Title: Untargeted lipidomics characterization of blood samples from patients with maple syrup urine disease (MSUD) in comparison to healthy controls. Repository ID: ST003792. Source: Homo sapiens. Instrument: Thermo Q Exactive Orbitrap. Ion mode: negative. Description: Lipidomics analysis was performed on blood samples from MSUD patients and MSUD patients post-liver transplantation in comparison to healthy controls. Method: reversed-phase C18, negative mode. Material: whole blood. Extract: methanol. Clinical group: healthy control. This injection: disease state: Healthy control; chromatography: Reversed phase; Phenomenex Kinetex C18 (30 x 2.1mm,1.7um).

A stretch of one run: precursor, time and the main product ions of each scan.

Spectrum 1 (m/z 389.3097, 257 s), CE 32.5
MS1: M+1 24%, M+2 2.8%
#Mass	I
59.0123	100

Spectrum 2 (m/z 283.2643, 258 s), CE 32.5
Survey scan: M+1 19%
#Mass	I
283.1380	1
283.2641	100
283.3280	1

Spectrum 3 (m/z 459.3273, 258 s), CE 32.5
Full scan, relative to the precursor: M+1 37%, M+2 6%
#Mass	I
51.0373	5
62.2240	2
79.3438	2
91.5667	7
92.6973	2
251.3234	2
459.3271	100

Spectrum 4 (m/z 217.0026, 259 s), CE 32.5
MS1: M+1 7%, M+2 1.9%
#Mass	I
59.0122	100
61.9867	19
79.9016	2
95.0450	2
170.8860	7
174.9913	39
217.0022	30

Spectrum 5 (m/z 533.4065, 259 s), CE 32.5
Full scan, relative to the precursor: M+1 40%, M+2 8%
#Mass	I
59.0123	100
219.0882	12
300.2897	4
383.6600	3
387.2753	8
457.3518	10
473.3857	54

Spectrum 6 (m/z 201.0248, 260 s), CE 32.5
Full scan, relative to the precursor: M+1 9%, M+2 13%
#Mass	I
59.0123	100
87.0073	11
105.0905	2
113.0592	3
157.0346	7
159.0140	3
201.0246	22

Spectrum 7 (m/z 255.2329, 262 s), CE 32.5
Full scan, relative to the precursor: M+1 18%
#Mass	I
255.1901	1
255.2327	100
255.2878	1

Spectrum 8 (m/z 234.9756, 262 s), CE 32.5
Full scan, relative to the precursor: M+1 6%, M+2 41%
#Mass	I
59.0123	100
207.9517	7
234.9749	3

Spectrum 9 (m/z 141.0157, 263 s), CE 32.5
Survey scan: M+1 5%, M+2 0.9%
#Mass	I
59.0122	100

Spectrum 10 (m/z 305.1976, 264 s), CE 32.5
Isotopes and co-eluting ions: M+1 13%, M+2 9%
#Mass	I
52.9795	6
59.0123	61
84.8996	7
141.0156	47
219.0874	100
245.0686	7
289.1665	52
305.1977	97

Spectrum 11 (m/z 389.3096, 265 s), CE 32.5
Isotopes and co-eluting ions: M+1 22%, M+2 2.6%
#Mass	I
59.0123	100

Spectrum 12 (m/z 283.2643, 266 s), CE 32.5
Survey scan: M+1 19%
#Mass	I
201.0239	1
223.0286	1
283.2642	100

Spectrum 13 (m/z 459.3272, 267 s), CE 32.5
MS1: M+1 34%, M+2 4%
#Mass	I
51.0373	4
59.0122	3
178.0911	2
327.2488	2
350.8336	3
459.3270	100

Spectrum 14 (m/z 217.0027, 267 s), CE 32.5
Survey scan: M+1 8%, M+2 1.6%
#Mass	I
59.0122	100
61.9868	16
98.1352	3
170.8732	3
170.8867	10
174.9913	38
217.0028	25

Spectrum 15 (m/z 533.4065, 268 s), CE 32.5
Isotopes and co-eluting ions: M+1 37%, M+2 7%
#Mass	I
59.0123	100
143.8139	4
147.1528	5
202.8308	5
219.0873	15
385.2968	5
387.2744	7
404.4142	5
457.3542	8
473.3842	50

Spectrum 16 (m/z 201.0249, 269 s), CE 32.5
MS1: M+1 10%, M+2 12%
#Mass	I
59.0123	100
87.0073	10
113.0592	3
139.1116	2
157.0345	9
159.0137	2
201.0247	22

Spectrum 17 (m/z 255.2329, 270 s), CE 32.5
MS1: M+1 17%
#Mass	I
255.2327	100
255.2877	1

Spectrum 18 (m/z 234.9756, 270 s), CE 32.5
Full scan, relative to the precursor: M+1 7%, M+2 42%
#Mass	I
59.0122	100
148.9373	4
207.9520	6

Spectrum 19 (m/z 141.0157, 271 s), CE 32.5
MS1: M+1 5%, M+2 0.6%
#Mass	I
59.0123	100

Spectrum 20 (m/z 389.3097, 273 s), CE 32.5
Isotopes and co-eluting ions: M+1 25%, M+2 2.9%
#Mass	I
59.0123	100

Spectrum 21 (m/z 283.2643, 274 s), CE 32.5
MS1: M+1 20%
#Mass	I
59.0121	1
283.2642	100

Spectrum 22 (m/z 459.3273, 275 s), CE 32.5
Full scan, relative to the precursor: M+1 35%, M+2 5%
#Mass	I
51.0372	4
155.8542	3
459.3270	100

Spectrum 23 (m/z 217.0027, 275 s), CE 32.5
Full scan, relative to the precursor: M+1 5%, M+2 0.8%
#Mass	I
59.0123	100
61.9868	16
170.8866	7
174.9915	38
217.0029	26

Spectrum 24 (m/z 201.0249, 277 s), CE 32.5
#Mass	I
59.0123	100
87.0072	9
113.0591	3
157.0343	6
159.0141	4
201.0246	17

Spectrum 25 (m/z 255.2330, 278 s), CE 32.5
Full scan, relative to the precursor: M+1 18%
#Mass	I
255.1764	1
255.1903	1
255.2328	100
255.2878	1

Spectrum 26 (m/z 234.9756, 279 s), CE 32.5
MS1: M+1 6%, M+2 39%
#Mass	I
59.0123	100
148.9379	2
190.9851	2
207.9517	7

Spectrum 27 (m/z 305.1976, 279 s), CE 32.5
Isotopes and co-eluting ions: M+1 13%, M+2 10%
#Mass	I
59.0122	59
130.0406	7
141.0155	34
219.0870	69
289.1660	50
305.1973	100

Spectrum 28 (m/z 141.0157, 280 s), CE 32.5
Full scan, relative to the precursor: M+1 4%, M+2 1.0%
#Mass	I
59.0123	100

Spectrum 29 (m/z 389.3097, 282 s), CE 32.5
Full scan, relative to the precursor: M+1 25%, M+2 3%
#Mass	I
59.0123	100

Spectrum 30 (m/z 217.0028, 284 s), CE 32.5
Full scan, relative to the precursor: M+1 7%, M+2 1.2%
#Mass	I
59.0122	100
132.9806	4
174.9914	45
217.0025	30

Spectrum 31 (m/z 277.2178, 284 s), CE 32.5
#Mass	I
64.0446	68
100.0988	88
202.8307	100
228.1664	88
241.2286	89

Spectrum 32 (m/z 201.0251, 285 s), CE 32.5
#Mass	I
59.0123	100
87.0073	6
113.0593	2
118.9408	3
157.0343	6
159.0133	3
201.0247	18

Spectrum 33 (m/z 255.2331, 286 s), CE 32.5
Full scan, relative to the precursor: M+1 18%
#Mass	I
255.2327	100

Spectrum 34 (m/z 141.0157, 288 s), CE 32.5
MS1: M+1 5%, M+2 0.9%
#Mass	I
59.0122	100

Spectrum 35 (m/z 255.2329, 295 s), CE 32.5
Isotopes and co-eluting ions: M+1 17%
#Mass	I
255.2328	100

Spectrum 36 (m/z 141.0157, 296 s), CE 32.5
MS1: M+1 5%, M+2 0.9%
#Mass	I
59.0123	100
